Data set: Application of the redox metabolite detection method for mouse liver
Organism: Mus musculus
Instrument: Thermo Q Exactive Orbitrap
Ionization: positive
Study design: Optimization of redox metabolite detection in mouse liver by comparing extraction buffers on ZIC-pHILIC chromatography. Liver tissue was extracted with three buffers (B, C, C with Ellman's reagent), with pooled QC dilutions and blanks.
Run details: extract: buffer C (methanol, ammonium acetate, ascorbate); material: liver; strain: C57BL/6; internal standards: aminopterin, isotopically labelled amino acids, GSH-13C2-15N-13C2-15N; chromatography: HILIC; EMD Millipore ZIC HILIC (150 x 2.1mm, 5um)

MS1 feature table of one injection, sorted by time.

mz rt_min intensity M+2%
260.974 8.13 4.2e4 -
285.013 8.13 3.5e4 -
355.284 8.13 3.5e4 -
332.095 8.13 3.3e4 -
334.186 8.16 3.0e5 -
131.082 8.16 2.8e5 -
139.123 8.16 1.9e5 -
342.131 8.16 1.1e5 -
132.077 8.16 8.7e4 -
127.050 8.16 7.0e4 -
115.075 8.16 3.2e4 -
141.139 8.16 2.9e4 -
203.015 8.18 1.4e5 -
365.142 8.18 2.9e4 -
147.076 8.21 5.7e4 -
118.081 8.21 3.9e4 -
246.181 8.23 1.3e5 -
274.111 8.23 7.4e4 -
168.077 8.23 4.5e4 -
428.036 8.23 3.7e4 -
226.097 8.23 2.7e4 -
192.050 8.26 1.9e5 -
139.018 8.26 9.5e4 -
203.139 8.26 7.7e4 -
640.039 8.26 3.3e4 -
200.165 8.26 3.2e4 -
138.091 8.26 3.0e4 -
198.113 8.26 2.7e4 -
618.058 8.28 1.3e5 -
388.058 8.28 1.1e5 -
118.090 8.28 6.7e4 -
270.119 8.28 6.0e4 -
477.398 8.28 3.8e4 -
194.175 8.28 3.3e4 -
287.221 8.28 3.0e4 -
854.159 8.31 1.5e5 -
164.067 8.31 5.7e4 -
236.014 8.31 5.3e4 -
117.066 8.31 3.3e4 -
276.128 8.31 3.3e4 -
275.258 8.31 2.5e4 -
201.016 8.33 1.9e5 -
277.089 8.33 1.1e5 -
118.083 8.33 8.6e4 -
272.113 8.33 7.9e4 -
222.998 8.33 7.8e4 -
166.098 8.33 4.6e4 -
366.070 8.33 4.5e4 -
298.141 8.33 3.7e4 -
335.181 8.33 3.7e4 -
476.322 8.33 3.3e4 -
177.055 8.33 3.1e4 -
400.306 8.33 3.1e4 -
126.103 8.33 2.8e4 -
237.170 8.33 2.6e4 -
137.046 8.36 2.9e5 -
232.154 8.36 2.8e5 -
221.111 8.36 2.7e5 -
128.953 8.36 2.3e5 -
275.069 8.36 2.0e5 -
178.107 8.36 1.7e5 -
357.213 8.36 1.1e5 -
158.118 8.36 9.8e4 -
423.191 8.36 9.1e4 -
291.155 8.36 8.8e4 -
394.065 8.36 7.9e4 -
488.301 8.36 5.8e4 -
416.047 8.36 5.4e4 -
75.093 8.36 5.1e4 -
117.139 8.36 4.8e4 -
312.105 8.36 4.7e4 -
154.134 8.36 4.5e4 -
141.051 8.36 4.3e4 -
460.269 8.36 4.1e4 -
190.035 8.36 4.1e4 -
190.050 8.36 3.8e4 -
143.040 8.36 3.6e4 -
82.065 8.36 3.4e4 -
293.063 8.36 3.0e4 -
244.980 8.36 2.9e4 -
168.123 8.36 2.9e4 -
471.105 8.36 2.7e4 -
183.149 8.38 9.4e4 -
144.927 8.38 5.0e4 -
150.113 8.38 4.1e4 -
124.059 8.38 3.9e4 -
362.211 8.38 3.5e4 -
156.991 8.38 2.9e4 -
159.138 8.38 2.8e4 -
118.069 8.38 2.6e4 -
116.107 8.38 2.5e4 -
240.078 8.41 5.6e4 -
422.105 8.41 4.5e4 -
186.185 8.41 3.1e4 -
384.149 8.41 2.6e4 -
344.088 8.43 1.8e5 -
180.978 8.43 6.1e4 -
417.040 8.43 4.1e4 -
162.998 8.43 3.9e4 -
168.138 8.43 3.2e4 -
142.086 8.43 2.9e4 -
378.150 8.46 2.7e5 16
457.158 8.46 4.8e4 -
230.006 8.46 4.4e4 -
167.107 8.46 4.2e4 -
255.009 8.46 4.0e4 -
146.165 8.48 2.0e5 -
202.069 8.48 1.6e5 -
521.381 8.48 1.6e5 -
226.080 8.48 8.7e4 -
193.095 8.48 7.0e4 -
186.160 8.48 6.5e4 -
216.066 8.48 5.7e4 -
385.003 8.48 5.1e4 -
549.412 8.48 5.0e4 -
316.188 8.48 4.9e4 -
546.222 8.48 4.5e4 -
557.246 8.48 4.3e4 -
155.118 8.48 4.0e4 -
537.355 8.48 3.6e4 -
413.084 8.48 3.5e4 -
250.051 8.51 2.6e5 -
280.092 8.51 1.8e5 -
256.090 8.51 8.5e4 -
249.037 8.51 6.9e4 -
185.053 8.51 5.9e4 -
361.208 8.51 4.6e4 -
499.205 8.51 4.0e4 -
422.338 8.51 3.9e4 -
413.266 8.51 3.4e4 -
185.963 8.51 3.4e4 -
134.081 8.53 3.2e5 -
176.128 8.53 1.9e5 -
306.030 8.53 1.6e5 -
493.350 8.53 1.3e5 -
203.041 8.53 9.4e4 -
303.068 8.53 8.4e4 -
181.028 8.53 8.3e4 -
389.239 8.53 7.8e4 -
323.000 8.53 6.7e4 -
230.113 8.53 5.6e4 -
184.045 8.53 5.0e4 -
200.103 8.53 4.4e4 -
177.091 8.53 3.2e4 -
234.108 8.56 1.6e5 -
148.097 8.56 1.3e5 -
178.071 8.56 6.9e4 -
204.098 8.56 5.9e4 -
163.071 8.56 5.5e4 -
279.047 8.56 4.7e4 -
200.023 8.56 3.7e4 -
174.087 8.58 3.1e5 -
129.066 8.58 2.6e5 -
310.113 8.58 2.4e5 -
281.029 8.58 2.1e5 -
298.096 8.58 2.0e5 -
286.139 8.58 1.8e5 -
275.135 8.58 1.4e5 -
463.145 8.58 1.2e5 -
274.092 8.58 9.5e4 -
215.064 8.58 8.1e4 -
323.021 8.58 7.7e4 -
320.170 8.58 7.4e4 -
437.075 8.58 6.9e4 -
459.069 8.58 6.4e4 -
297.003 8.58 6.3e4 -
177.087 8.58 5.8e4 -
196.073 8.58 4.7e4 -
181.090 8.58 2.9e4 -
221.063 8.61 2.4e5 -
230.027 8.61 1.9e5 -
453.052 8.61 1.1e5 -
141.999 8.61 1.0e5 -
352.117 8.61 8.3e4 -
260.160 8.61 7.8e4 -
429.078 8.61 5.5e4 -
339.059 8.61 5.1e4 -
783.570 8.61 4.5e4 -
257.003 8.61 4.5e4 -
193.082 8.63 2.6e5 -
269.116 8.63 1.4e5 -
234.133 8.63 1.3e5 -
235.021 8.63 1.2e5 -
292.102 8.63 1.0e5 -
203.043 8.63 1.0e5 -
342.131 8.63 9.1e4 -
759.571 8.63 7.4e4 -
159.076 8.63 6.1e4 -
425.287 8.63 4.9e4 -
397.065 8.63 4.9e4 -
129.139 8.63 4.8e4 -
328.152 8.63 4.4e4 -
209.077 8.63 4.3e4 -
233.174 8.63 3.9e4 -
86.096 8.63 3.4e4 -
233.149 8.66 2.3e5 -
302.070 8.66 2.2e5 -
415.093 8.66 1.5e5 -
338.182 8.66 1.5e5 -
119.085 8.66 1.3e5 -
406.079 8.66 1.3e5 -
402.141 8.66 8.4e4 -
414.177 8.66 7.5e4 -
208.073 8.66 6.6e4 -
84.044 8.66 6.1e4 -
423.071 8.66 5.2e4 -
211.058 8.66 4.6e4 -
163.080 8.66 3.4e4 -
406.100 8.68 1.1e5 -
156.064 8.68 1.0e5 -
294.109 8.68 7.3e4 -
495.075 8.68 7.0e4 -
579.150 8.68 5.6e4 -
758.218 8.68 5.2e4 -
123.989 8.68 4.5e4 -
399.098 8.71 2.2e5 -
125.076 8.71 2.1e5 -
385.149 8.71 1.9e5 -
165.051 8.71 1.4e5 -
389.104 8.71 9.2e4 -
93.045 8.71 7.9e4 -
292.121 8.71 6.4e4 -
252.144 8.71 6.1e4 -
124.039 8.71 5.9e4 -
161.092 8.73 2.1e5 -
290.075 8.73 2.0e5 -
328.090 8.73 1.8e5 -
408.054 8.73 1.1e5 -
140.002 8.73 1.0e5 -
710.095 8.73 8.5e4 -
290.121 8.73 8.2e4 -
488.178 8.73 7.8e4 -
759.215 8.73 7.4e4 -
175.072 8.73 7.1e4 -
370.122 8.73 6.7e4 -
200.044 8.73 6.7e4 -
259.573 8.73 6.7e4 -
124.024 8.73 6.6e4 -
596.232 8.73 6.2e4 -
211.029 8.73 5.6e4 -
430.037 8.73 5.4e4 -
761.585 8.73 4.7e4 -
401.214 8.76 2.5e5 -
112.087 8.76 1.6e5 -
251.123 8.76 1.6e5 -
328.011 8.76 9.6e4 -
469.079 8.76 9.1e4 -
333.569 8.76 8.2e4 -
393.106 8.76 8.0e4 -
98.975 8.76 6.3e4 -
158.996 8.76 5.8e4 -
176.092 8.76 5.6e4 -
334.098 8.76 5.1e4 -
115.112 8.76 4.3e4 -
708.488 8.76 3.9e4 -
82.052 8.78 2.2e5 -
253.023 8.78 1.8e5 -
215.102 8.78 1.4e5 -
209.033 8.78 1.1e5 -
81.045 8.78 8.3e4 -
179.107 8.78 7.3e4 -
172.097 8.78 6.7e4 -
74.013 8.78 6.4e4 -
191.066 8.78 4.1e4 -
288.060 8.81 1.5e5 -
318.129 8.81 1.4e5 -
138.066 8.81 9.5e4 -
74.014 8.81 9.1e4 -
388.173 8.81 7.4e4 -
255.018 8.81 6.3e4 -
178.152 8.81 5.8e4 -
192.168 8.81 5.4e4 -
385.129 8.83 2.1e5 -
166.086 8.83 2.0e5 -
194.085 8.83 1.9e5 -
268.051 8.83 1.7e5 -
822.683 8.83 1.7e5 -
790.103 8.83 1.5e5 -
822.559 8.83 1.4e5 -
120.081 8.83 1.3e5 -
95.060 8.83 1.2e5 -
240.078 8.83 1.2e5 -
291.069 8.83 1.1e5 -
277.139 8.83 1.0e5 -
219.134 8.83 1.0e5 -
219.995 8.83 9.8e4 -
86.096 8.83 8.0e4 -
327.077 8.83 7.6e4 -
348.140 8.83 7.5e4 -
367.164 8.83 6.5e4 -
164.091 8.83 6.3e4 -
111.068 8.86 1.8e5 -
335.094 8.86 1.7e5 -
83.060 8.86 1.7e5 -
156.128 8.86 1.6e5 -
139.050 8.86 1.5e5 -
309.129 8.86 1.5e5 -
246.090 8.86 1.4e5 -
93.045 8.86 1.2e5 -
85.028 8.86 1.1e5 -
113.107 8.86 7.6e4 -
332.146 8.86 7.3e4 -
106.086 8.86 6.7e4 -
163.060 8.86 4.9e4 -
386.074 8.88 2.3e5 -
822.432 8.88 2.0e5 -
132.070 8.88 1.7e5 -
403.044 8.88 1.5e5 -
132.036 8.88 1.5e5 -
337.011 8.88 1.5e5 -
379.072 8.88 1.1e5 -
127.039 8.88 1.1e5 -
111.055 8.88 1.0e5 -
284.079 8.88 8.5e4 -
520.063 8.88 6.9e4 -
444.331 8.88 6.4e4 -
318.025 8.88 6.4e4 -
144.066 8.90 2.4e5 -
86.060 8.90 1.9e5 -
145.049 8.90 1.4e5 -
361.165 8.90 1.3e5 -
320.090 8.90 1.3e5 -
383.039 8.90 1.2e5 -
939.779 8.90 1.2e5 -
169.986 8.90 1.0e5 -
71.073 8.90 7.3e4 -
516.032 8.90 7.1e4 -
234.185 8.90 6.0e4 -
382.115 8.93 3.1e5 -
536.119 8.93 2.3e5 -
273.018 8.93 2.2e5 -
395.049 8.93 1.3e5 -
571.081 8.93 1.2e5 -
235.169 8.93 8.2e4 -
344.032 8.93 7.9e4 -
445.162 8.93 7.8e4 -
128.071 8.93 7.4e4 -
454.136 8.93 6.8e4 -
247.128 8.95 3.1e5 -
231.093 8.95 3.0e5 -
98.984 8.95 2.3e5 -
336.087 8.95 2.3e5 -
395.024 8.95 1.9e5 -
413.997 8.95 1.6e5 -
250.110 8.95 1.6e5 -
381.118 8.95 1.2e5 -
824.092 8.95 8.4e4 -
893.135 8.95 7.7e4 -
72.056 8.95 7.2e4 -
446.159 8.98 3.0e5 -
86.096 8.98 1.3e5 -
400.028 8.98 8.6e4 -
91.770 8.98 7.0e4 -
532.088 9.00 2.4e5 -
261.242 9.00 9.3e4 -
203.103 9.00 9.0e4 -
71.073 9.00 8.9e4 -
939.923 9.00 8.6e4 -
132.088 9.00 8.3e4 -
585.555 9.00 7.2e4 -
442.127 9.03 2.6e5 -
187.109 9.03 2.2e5 -
577.158 9.03 2.1e5 -
774.077 9.03 1.9e5 -
97.027 9.03 1.7e5 -
188.102 9.03 1.2e5 -
119.035 9.03 1.1e5 -
98.984 9.05 3.2e5 -
215.070 9.05 2.8e5 -
141.018 9.05 2.1e5 -
87.017 9.05 1.7e5 -
119.085 9.05 1.6e5 -
465.099 9.05 1.4e5 -
164.092 9.05 1.1e5 -
130.044 9.08 3.0e5 -
258.222 9.08 2.3e5 -
495.067 9.08 2.1e5 -
605.172 9.08 1.5e5 -
538.162 9.08 1.1e5 -
256.012 9.08 1.0e5 -
517.120 9.08 9.5e4 -
130.088 9.08 9.4e4 -
600.097 9.08 6.9e4 -
217.129 9.10 1.5e5 -
314.136 9.10 1.2e5 -
340.000 9.10 1.1e5 -
277.199 9.10 9.4e4 -
136.105 9.10 8.2e4 -
73.065 9.10 7.4e4 -
848.127 9.13 3.1e5 -
473.084 9.13 2.7e5 -
361.057 9.13 2.0e5 -
348.245 9.13 1.6e5 -
648.061 9.13 1.4e5 -
518.092 9.13 1.3e5 -
620.080 9.13 1.2e5 -
361.366 9.13 1.0e5 -
90.091 9.13 8.5e4 -
281.061 9.13 8.2e4 -
107.070 9.13 7.8e4 -
